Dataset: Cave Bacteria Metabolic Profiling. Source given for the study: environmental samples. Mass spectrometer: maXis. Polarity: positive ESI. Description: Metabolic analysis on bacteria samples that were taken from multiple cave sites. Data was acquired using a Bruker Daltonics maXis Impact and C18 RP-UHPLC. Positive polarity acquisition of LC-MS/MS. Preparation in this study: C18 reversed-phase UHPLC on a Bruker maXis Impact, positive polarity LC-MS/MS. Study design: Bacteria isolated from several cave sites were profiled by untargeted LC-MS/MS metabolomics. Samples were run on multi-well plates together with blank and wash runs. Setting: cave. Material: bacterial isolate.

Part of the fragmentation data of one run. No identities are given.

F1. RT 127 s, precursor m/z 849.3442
big peaks, > 33 %: m/z 229.1542; 245.0762; 262.1031; 346.1238; 475.1645; 588.2498; 849.3445
mid-size peaks, 8–33 %: m/z 230.1563; 231.0985; 242.1488; 244.0930; 358.1603; 375.1876; 447.1721; 457.1554; 560.2523; 570.2381; 716.3062

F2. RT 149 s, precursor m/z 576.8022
big peaks, > 33 %: m/z 217.1215; 235.1189; 245.1277; 266.1243; 314.1707; 331.1606; 363.1764; 428.2132
mid-size peaks, 8–33 %: m/z 110.0715; 120.0809; 155.0923; 226.1183; 229.1542; 249.0989; 315.1707; 429.2147; 500.2355; 575.2814

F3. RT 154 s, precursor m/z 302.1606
big peaks, > 33 %: m/z 130.0504; 136.0759; 169.1340; 197.1283; 233.1285
mid-size peaks, 8–33 %: m/z 84.0448; 91.0549; 98.0609; 107.0490; 110.0720; 115.0874; 119.0505; 137.0752; 147.0762; 227.1025; 234.1311; 244.1286; 261.1225

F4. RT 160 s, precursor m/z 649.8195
big peaks, > 33 %: m/z 217.1185; 314.1712
mid-size peaks, 8–33 %: m/z 208.1085; 235.1186; 244.1293; 285.1012; 315.1729; 339.2017; 363.1780; 388.1678; 413.1588; 634.3547
small peaks, ≤ 8 %: m/z 195.1124; 211.1425; 218.1211; 221.1028; 322.1750; 349.1613

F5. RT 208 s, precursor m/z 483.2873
big peaks, > 33 %: m/z 183.1491; 215.1391
mid-size peaks, 8–33 %: m/z 195.1139; 211.1445; 216.1417; 294.1805; 308.1961; 391.2341; 409.2444
small peaks, ≤ 8 %: m/z 86.0973; 98.0607; 126.0545; 167.1183; 230.1139; 309.1999; 312.1914; 365.2175; 426.2722

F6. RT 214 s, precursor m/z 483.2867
big peaks, > 33 %: m/z 215.1394
mid-size peaks, 8–33 %: m/z 183.1495; 211.1441; 230.1126; 308.1961; 391.2339; 409.2465
small peaks, ≤ 8 %: m/z 86.0980; 98.0603; 126.0554; 167.1178; 169.1334; 195.1117; 212.1034; 216.1422; 294.1821; 312.1905; 426.2692

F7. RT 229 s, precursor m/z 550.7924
big peaks, > 33 %: m/z 230.1140; 337.2228
mid-size peaks, 8–33 %: m/z 136.0759; 155.0817; 183.1493; 213.0872; 217.1337; 231.1170; 235.1436; 245.1282; 252.1345; 263.1387; 365.2180; 399.2012; 439.2907
small peaks, ≤ 8 %: m/z 211.1438; 240.1709; 338.2269

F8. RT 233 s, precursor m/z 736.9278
big peaks, > 33 %: m/z 213.1238
mid-size peaks, 8–33 %: m/z 200.1394; 201.1392; 214.1257; 229.1367; 257.1284
small peaks, ≤ 8 %: m/z 116.0711; 183.1488; 197.1275; 211.1436; 229.1508; 230.1135; 244.1274; 326.2062; 411.2013; 593.3418; 621.3374; 638.3487

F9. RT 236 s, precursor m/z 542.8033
big peaks, > 33 %: m/z 197.1286; 263.1392; 360.1911
mid-size peaks, 8–33 %: m/z 119.0817; 169.1330; 183.1484; 195.0765; 195.1115; 199.1064; 229.1536; 230.1132; 264.1413; 296.1950; 298.1741; 331.1599; 361.1945
small peaks, ≤ 8 %: m/z 245.1143; 397.2438

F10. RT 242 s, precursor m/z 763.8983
big peaks, > 33 %: m/z 244.1299
mid-size peaks, 8–33 %: m/z 147.0767; 183.1491; 229.1541; 245.1311; 337.2230; 365.2189; 656.3245
small peaks, ≤ 8 %: m/z 211.1449; 217.1340; 227.1049; 230.1140; 235.1443; 263.1393; 326.2066; 360.1907; 609.3390; 657.3254

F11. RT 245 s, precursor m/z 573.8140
big peaks, > 33 %: m/z 171.1499; 217.1333; 426.2177; 474.7453; 475.2468
mid-size peaks, 8–33 %: m/z 116.0716; 120.0817; 169.1345; 197.1298; 199.1087; 199.1448; 227.1031; 229.1559; 245.1280; 342.1834; 344.1821; 455.2652; 475.7491

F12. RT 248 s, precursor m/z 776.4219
big peaks, > 33 %: m/z 245.1134
mid-size peaks, 8–33 %: m/z 197.1279; 230.1134; 246.1165; 296.1962; 331.1600; 342.1802; 455.2641; 473.2749; 474.2769; 583.3234; 584.3250; 707.4053; 725.4160
small peaks, ≤ 8 %: m/z 355.1600; 395.2651; 397.2425; 626.3481

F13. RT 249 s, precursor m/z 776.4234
big peaks, > 33 %: m/z 245.1140
mid-size peaks, 8–33 %: m/z 197.1286; 230.1135; 246.1169; 296.1961; 331.1613; 342.1806; 455.2644; 473.2759; 474.2774; 583.3225; 584.3250; 707.4059; 725.4149
small peaks, ≤ 8 %: m/z 169.1333; 395.2642; 397.2441; 472.2904

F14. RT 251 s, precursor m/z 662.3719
big peaks, > 33 %: m/z 245.1135
mid-size peaks, 8–33 %: m/z 197.1281; 199.1070; 246.1158; 298.1757; 342.1815; 397.2434; 455.2645; 496.3116; 583.3220
small peaks, ≤ 8 %: m/z 181.0970; 229.1551; 230.1138; 244.1273; 296.1982; 344.1812; 355.1595; 398.2461

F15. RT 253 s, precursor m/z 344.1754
big peaks, > 33 %: m/z 130.0654
mid-size peaks, 8–33 %: m/z 110.0715; 131.0692; 132.0812
small peaks, ≤ 8 %: m/z 120.0791; 129.0998; 156.0800; 168.0787; 170.0610; 172.0761; 186.0907; 197.1126; 215.1190; 244.1648; 266.1596; 268.1281; 279.1422; 341.1822

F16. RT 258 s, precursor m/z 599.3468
big peaks, > 33 %: m/z 197.1287; 217.1334; 230.1131; 296.1965; 473.2753
mid-size peaks, 8–33 %: m/z 119.0816; 120.0810; 169.1340; 245.1284; 247.1186; 279.1698; 298.1762; 331.1608; 342.1797; 360.1911; 376.2220; 397.2438; 474.2774

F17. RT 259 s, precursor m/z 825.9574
big peaks, > 33 %: m/z 227.1029; 230.1138; 296.1952; 344.1808; 583.3223; 725.4170
mid-size peaks, 8–33 %: m/z 169.1330; 197.1282; 199.1076; 229.1179; 331.1591; 345.1827; 395.2642; 455.2644; 584.3268; 626.3494; 707.4053; 726.4197

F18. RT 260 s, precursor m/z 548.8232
big peaks, > 33 %: m/z 120.0806; 140.0706; 169.1332; 185.0920; 197.1284; 217.1325; 245.1284; 296.1960; 376.2226; 473.2741
mid-size peaks, 8–33 %: m/z 202.1187; 230.1132; 279.1693; 395.2640; 408.2229; 474.2759; 507.2903; 525.2995

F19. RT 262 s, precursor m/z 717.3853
big peaks, > 33 %: m/z 245.1137; 409.2068; 508.2750; 583.3223
mid-size peaks, 8–33 %: m/z 169.1338; 197.1283; 246.1162; 292.1282; 310.1383; 342.1806; 381.2117; 410.2100; 455.2621; 480.2795; 509.2779; 584.3247
small peaks, ≤ 8 %: m/z 472.2900; 555.3274

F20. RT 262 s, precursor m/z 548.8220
big peaks, > 33 %: m/z 120.0814; 136.0768; 140.0706; 169.1323; 183.1467; 185.0913; 195.1113; 197.1287; 212.1037; 217.1334; 229.1541; 230.1155; 245.1264; 296.1966; 409.2073; 473.2740; 474.2749; 507.2888

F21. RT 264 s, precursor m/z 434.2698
big peaks, > 33 %: m/z 169.1336; 197.1281; 296.1957; 395.2642
mid-size peaks, 8–33 %: m/z 120.0809; 184.1385; 198.1325; 217.1335; 294.1795; 297.1975; 367.2687; 393.2483
small peaks, ≤ 8 %: m/z 126.0563; 170.1358; 195.1120; 279.1698; 365.2567; 396.2653

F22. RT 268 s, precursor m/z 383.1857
big peaks, > 33 %: m/z 266.1287
mid-size peaks, 8–33 %: m/z 267.1305; 383.1854
small peaks, ≤ 8 %: m/z 220.0851; 222.1024; 223.0883; 233.0942; 234.1003; 235.1095; 259.1211; 268.1337; 339.1601; 356.1747

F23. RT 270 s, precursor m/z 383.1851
big peaks, > 33 %: m/z 383.1856
mid-size peaks, 8–33 %: m/z 130.0647; 195.0915; 222.1016; 266.1288; 339.1601; 340.1612
small peaks, ≤ 8 %: m/z 120.0807; 168.0804; 169.0743; 172.0081; 183.0919; 206.0853; 220.0878; 221.0952; 223.1080; 267.1340; 381.1247

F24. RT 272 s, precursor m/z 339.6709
big peaks, > 33 %: m/z 222.1022
mid-size peaks, 8–33 %: m/z 167.0599; 185.0714; 213.0642; 223.1061; 258.0620; 296.1020; 325.1398
small peaks, ≤ 8 %: m/z 116.0698; 195.0558; 195.0904; 220.0844; 231.1231; 240.0512; 244.1650; 257.0794; 259.0677; 326.1425

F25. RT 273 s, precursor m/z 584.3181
big peaks, > 33 %: m/z 183.1491; 211.1433; 231.1233; 259.1189
mid-size peaks, 8–33 %: m/z 110.0721; 116.0701; 146.0340; 164.0457; 184.1515; 195.1110; 229.1549; 232.1265; 260.1220; 263.1378; 326.2057; 337.1453; 356.1684; 558.0150

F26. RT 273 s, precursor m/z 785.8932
big peaks, > 33 %: m/z 229.1549; 326.2057; 473.2742; 474.2769; 785.8906
mid-size peaks, 8–33 %: m/z 116.0719; 183.1472; 211.1430; 215.1361; 217.1319; 230.1128; 314.1835; 342.1794; 344.1754; 360.1885; 376.2185; 377.2327; 736.8520

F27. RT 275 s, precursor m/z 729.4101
big peaks, > 33 %: m/z 199.1081; 200.1382; 227.1015; 229.1200; 229.1539; 230.1148; 344.1792; 455.2602; 583.3198
mid-size peaks, 8–33 %: m/z 120.0815; 183.1492; 211.1433; 215.1380; 326.2049; 342.1813; 456.2678; 473.2756; 537.3020

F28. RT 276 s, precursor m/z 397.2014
big peaks, > 33 %: m/z 339.1585; 397.2005
mid-size peaks, 8–33 %: m/z 195.0903; 222.1008; 340.1617
small peaks, ≤ 8 %: m/z 120.0804; 130.0668; 150.0925; 168.0817; 169.0832; 194.0846; 210.1011; 211.1448; 212.1139; 221.0929; 223.1071; 280.1399; 353.1785

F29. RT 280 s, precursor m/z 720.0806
big peaks, > 33 %: m/z 197.1290; 229.1557; 326.2071; 365.2158; 473.2719
mid-size peaks, 8–33 %: m/z 116.0703; 169.1324; 183.1492; 217.1328; 226.1160; 230.1152; 252.1321; 296.1964; 327.2086; 393.2130; 397.2426; 453.2401; 474.2785

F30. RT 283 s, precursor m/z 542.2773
big peaks, > 33 %: m/z 116.0702; 136.0747; 155.0803; 183.1495; 213.0860; 217.1337; 229.1552; 245.1296; 284.1583; 312.1542; 337.2236; 475.2164
mid-size peaks, 8–33 %: m/z 120.0805; 127.0861; 214.0918; 252.1322; 266.1251; 447.2217

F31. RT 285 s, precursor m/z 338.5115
big peaks, > 33 %: m/z 110.0706; 130.0645; 223.0864
mid-size peaks, 8–33 %: m/z 118.0661; 120.0808; 129.1000; 147.1125; 168.0798; 193.0818; 195.0916; 220.0864; 224.0899; 244.1647; 248.1451; 294.1939; 296.1602; 309.1348; 327.1442

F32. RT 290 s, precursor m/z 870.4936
big peaks, > 33 %: m/z 473.2737
mid-size peaks, 8–33 %: m/z 299.1601; 376.2220; 474.2770
small peaks, ≤ 8 %: m/z 120.0801; 129.1009; 195.1124; 200.0918; 217.1329; 229.1544; 230.1151; 245.1245; 279.1683; 342.1813; 360.1891; 398.2287; 475.2783; 572.3394

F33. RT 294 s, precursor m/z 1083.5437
big peaks, > 33 %: m/z 337.2221; 365.2160; 577.2927; 1083.5446
mid-size peaks, 8–33 %: m/z 129.1010; 199.1002; 213.0844; 229.1535; 312.1928; 314.1612; 326.2065; 327.2076; 344.1807; 360.1901; 594.3195; 609.3359; 803.4069; 1056.5494

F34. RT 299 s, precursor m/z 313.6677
big peaks, > 33 %: m/z 116.0696; 146.0326; 188.0460; 199.0859; 206.0557; 222.1016; 273.1344
mid-size peaks, 8–33 %: m/z 86.1005; 120.0555; 169.0742; 175.0588; 195.0919; 217.0735; 231.1236; 259.1153; 274.1349; 296.2560; 301.1313

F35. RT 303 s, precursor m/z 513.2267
big peaks, > 33 %: m/z 130.0658; 340.1422
mid-size peaks, 8–33 %: m/z 131.0675; 341.1454; 513.2261
small peaks, ≤ 8 %: m/z 102.0556; 110.0697; 116.0741; 132.0702; 144.0799; 156.0810; 174.0905; 195.0670; 215.1363; 229.1544; 244.1635; 354.1519; 483.2565

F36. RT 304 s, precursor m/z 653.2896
big peaks, > 33 %: m/z 217.1175; 296.1020; 324.0959
mid-size peaks, 8–33 %: m/z 183.1480; 197.1298; 218.1197; 229.1538; 303.1782; 325.1011; 326.1997; 437.1816
small peaks, ≤ 8 %: m/z 120.0756; 123.1152; 212.0773; 213.0688; 244.1246; 297.1041; 337.1547

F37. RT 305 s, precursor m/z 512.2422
big peaks, > 33 %: m/z 130.0645; 339.1592; 512.2427
mid-size peaks, 8–33 %: m/z 266.1264; 337.1410; 338.1485; 340.1591
small peaks, ≤ 8 %: m/z 131.0678; 144.0780; 196.0715; 198.0871; 229.1564; 244.1303; 244.1646; 280.1493; 298.1177; 341.1596; 384.1640

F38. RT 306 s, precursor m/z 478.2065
big peaks, > 33 %: m/z 105.0331; 231.1239; 335.1504; 478.2012
mid-size peaks, 8–33 %: m/z 106.0346; 110.0705; 116.0684; 120.0803; 181.0922; 186.0971; 212.1295; 250.0606; 259.1168; 267.0856; 268.0721; 269.0743; 336.1517; 337.1462

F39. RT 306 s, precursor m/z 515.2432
big peaks, > 33 %: m/z 130.0654; 144.0812; 374.1562
mid-size peaks, 8–33 %: m/z 120.0814; 129.1015; 130.0918; 131.0675; 156.0792; 195.1077; 196.0760; 280.1430; 337.1445; 339.1584; 340.1502; 356.1752; 384.1678; 385.1733; 515.2458

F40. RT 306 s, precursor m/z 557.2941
big peaks, > 33 %: m/z 130.0644; 213.0660; 263.1362; 264.1109; 280.1459; 292.1104; 293.1103; 360.1912
mid-size peaks, 8–33 %: m/z 104.0506; 144.0441; 147.0748; 235.1199; 257.0746; 264.1412; 295.1638; 308.1400; 310.1370; 361.1947

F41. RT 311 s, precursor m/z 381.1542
big peaks, > 33 %: m/z 105.0339
mid-size peaks, 8–33 %: m/z 106.0362; 146.0354; 231.1224; 381.1531
small peaks, ≤ 8 %: m/z 130.0629; 147.0355; 159.0913; 163.0589; 181.0788; 186.1011; 213.0683; 219.1753; 220.0809; 232.1267; 251.1411; 261.1340; 267.0826

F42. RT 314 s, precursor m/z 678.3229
big peaks, > 33 %: m/z 183.1486; 211.1438; 325.1280; 353.1219
mid-size peaks, 8–33 %: m/z 116.0718; 184.1513; 212.1456; 229.1541; 240.0377; 258.0494; 259.0555; 326.1313; 326.2061; 354.1246; 450.1717
small peaks, ≤ 8 %: m/z 130.0633; 451.1786; 563.2535

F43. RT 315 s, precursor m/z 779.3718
big peaks, > 33 %: m/z 280.1437; 308.1386
mid-size peaks, 8–33 %: m/z 281.1469; 309.1410; 472.2369; 473.2383
small peaks, ≤ 8 %: m/z 86.0956; 183.1481; 185.0700; 198.1200; 213.0664; 226.1190; 282.1469; 308.1924; 355.1597; 357.1798; 358.1735; 375.1876

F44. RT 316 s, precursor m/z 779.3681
big peaks, > 33 %: m/z 280.1439; 308.1381
mid-size peaks, 8–33 %: m/z 84.0489; 226.1181; 281.1468; 309.1418; 472.2386
small peaks, ≤ 8 %: m/z 116.0741; 120.0870; 184.1490; 227.1247; 230.1153; 323.1595; 355.1620; 441.3740; 455.2159; 473.2407; 474.2408

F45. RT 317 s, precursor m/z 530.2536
big peaks, > 33 %: m/z 130.0649; 171.0915; 211.1057; 224.1171; 252.1141; 253.1206; 266.1277; 382.1757; 383.1853; 395.1871; 530.2469
mid-size peaks, 8–33 %: m/z 129.1020; 154.0658; 172.0770; 210.1032; 212.1163; 254.0722; 254.1278

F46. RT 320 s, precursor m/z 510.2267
big peaks, > 33 %: m/z 130.0653; 393.1686; 394.1694; 510.2259
mid-size peaks, 8–33 %: m/z 110.0708; 232.0874; 264.1128; 265.1140; 276.1158; 302.1145; 339.1573; 349.1472; 363.1601; 364.1591; 365.1796; 368.2596; 369.2672; 395.1809

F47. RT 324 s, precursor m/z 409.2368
big peaks, > 33 %: m/z 339.1590; 409.2368
mid-size peaks, 8–33 %: m/z 195.0928; 222.1008; 340.1631
small peaks, ≤ 8 %: m/z 105.0537; 130.0666; 144.0421; 156.0771; 158.0930; 196.0926; 206.0845; 221.0917; 223.1056; 236.1291; 262.1365; 341.1635; 353.1724

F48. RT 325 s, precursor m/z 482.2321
big peaks, > 33 %: m/z 144.0804
mid-size peaks, 8–33 %: m/z 145.0830; 221.0938; 337.1449; 338.1497; 339.1584; 340.1618
small peaks, ≤ 8 %: m/z 117.0659; 129.0997; 130.0668; 143.0727; 146.0837; 169.0810; 222.1017; 229.1544; 281.1422; 468.1832; 482.2286

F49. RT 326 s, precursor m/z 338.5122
big peaks, > 33 %: m/z 110.0707; 185.0942; 220.0892; 244.1653; 268.1762
mid-size peaks, 8–33 %: m/z 129.1021; 130.0854; 136.0493; 147.1105; 165.1020; 167.1168; 195.0910; 217.1331; 222.0628; 223.0809; 240.0738; 245.1702; 266.1680

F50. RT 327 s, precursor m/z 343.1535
big peaks, > 33 %: m/z 120.0437; 133.0396; 222.1015
mid-size peaks, 8–33 %: m/z 84.0817; 110.0710; 168.0803; 195.0929; 217.1307; 221.0956; 223.1089; 250.0977; 325.1400
small peaks, ≤ 8 %: m/z 96.0813; 130.0868; 169.0865; 224.1079; 251.0932; 286.1440

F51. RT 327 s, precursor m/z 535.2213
big peaks, > 33 %: m/z 418.1637
mid-size peaks, 8–33 %: m/z 195.1119; 199.0836; 301.1118; 419.1695; 426.2885; 535.2187
small peaks, ≤ 8 %: m/z 161.0760; 187.1172; 233.1776; 235.8197; 252.0352; 261.1796; 314.1402; 322.9310; 489.2672; 496.2908; 533.3853

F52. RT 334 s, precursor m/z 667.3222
big peaks, > 33 %: m/z 264.1130; 265.1151; 292.1084; 293.1089
mid-size peaks, 8–33 %: m/z 130.0630; 167.0585; 199.1290; 213.0628; 229.1549; 263.1330; 326.1432; 337.1410; 393.1696; 473.2746; 622.0254; 665.3032
small peaks, ≤ 8 %: m/z 195.1098; 356.1565

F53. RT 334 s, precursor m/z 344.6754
big peaks, > 33 %: m/z 105.0343; 116.0706; 268.0708; 335.1495
mid-size peaks, 8–33 %: m/z 110.0723; 130.0695; 153.1019; 169.0742; 179.0606; 194.1093; 222.0638; 240.0794; 250.0574; 267.0899; 269.0747; 279.0830; 293.0997; 336.1525

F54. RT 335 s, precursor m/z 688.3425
big peaks, > 33 %: m/z 183.1486; 211.1437; 326.2064; 335.1491; 363.1434
mid-size peaks, 8–33 %: m/z 116.0709; 212.1465; 229.1522; 268.0702; 336.1520; 364.1467; 460.1979
small peaks, ≤ 8 %: m/z 110.0727; 250.0602; 327.2095; 461.1991; 573.2807; 602.0286

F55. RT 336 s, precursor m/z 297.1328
big peaks, > 33 %: m/z 133.0648
mid-size peaks, 8–33 %: m/z 105.0711; 129.0991; 134.0693
small peaks, ≤ 8 %: m/z 81.0117; 97.9687; 98.9589; 103.0531; 105.0124; 110.0768; 134.0972; 170.0798; 215.0415; 215.2076; 249.1214; 251.0933; 253.1945; 272.1371

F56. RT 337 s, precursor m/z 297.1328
big peaks, > 33 %: m/z 133.0644
mid-size peaks, 8–33 %: m/z 81.0690; 86.1005; 98.9885; 103.0560; 105.0713; 106.0702; 107.1066; 134.0675; 134.0995; 161.0936; 163.0370; 164.0513; 192.1232; 204.0849; 212.9131; 227.0566; 236.1585

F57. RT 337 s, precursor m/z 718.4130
big peaks, > 33 %: m/z 130.0651; 187.1447; 215.1398; 252.1741; 266.1908; 278.1899; 351.1326; 363.1338; 487.2567; 488.2609; 504.2842
mid-size peaks, 8–33 %: m/z 144.0814; 156.0805; 159.0914; 177.1271; 188.1461; 295.2162; 358.2002

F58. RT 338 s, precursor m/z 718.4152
big peaks, > 33 %: m/z 130.0648; 144.0811; 159.0918; 187.1439; 252.1735; 266.1907; 278.1892; 295.2152; 351.1325; 363.1319; 487.2573
mid-size peaks, 8–33 %: m/z 177.1259; 279.1942; 358.1991; 368.1569; 488.2588; 504.2813; 505.2833

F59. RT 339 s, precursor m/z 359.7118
big peaks, > 33 %: m/z 132.0806; 144.0812; 159.0912; 187.1432
mid-size peaks, 8–33 %: m/z 81.0702; 95.0871; 130.0651; 136.0761; 142.0649; 160.0947; 162.0559; 170.0602; 208.0584; 351.1326
small peaks, ≤ 8 %: m/z 142.1227; 145.0850; 147.0414; 182.0605

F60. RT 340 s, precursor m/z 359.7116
big peaks, > 33 %: m/z 159.0916
mid-size peaks, 8–33 %: m/z 95.0849; 130.0650; 132.0826; 142.0648; 144.0805; 160.0966; 162.0551; 170.0587; 171.0934; 184.1109; 187.1447; 266.1899; 351.1322
small peaks, ≤ 8 %: m/z 81.0696; 101.0712; 115.0899; 136.0766
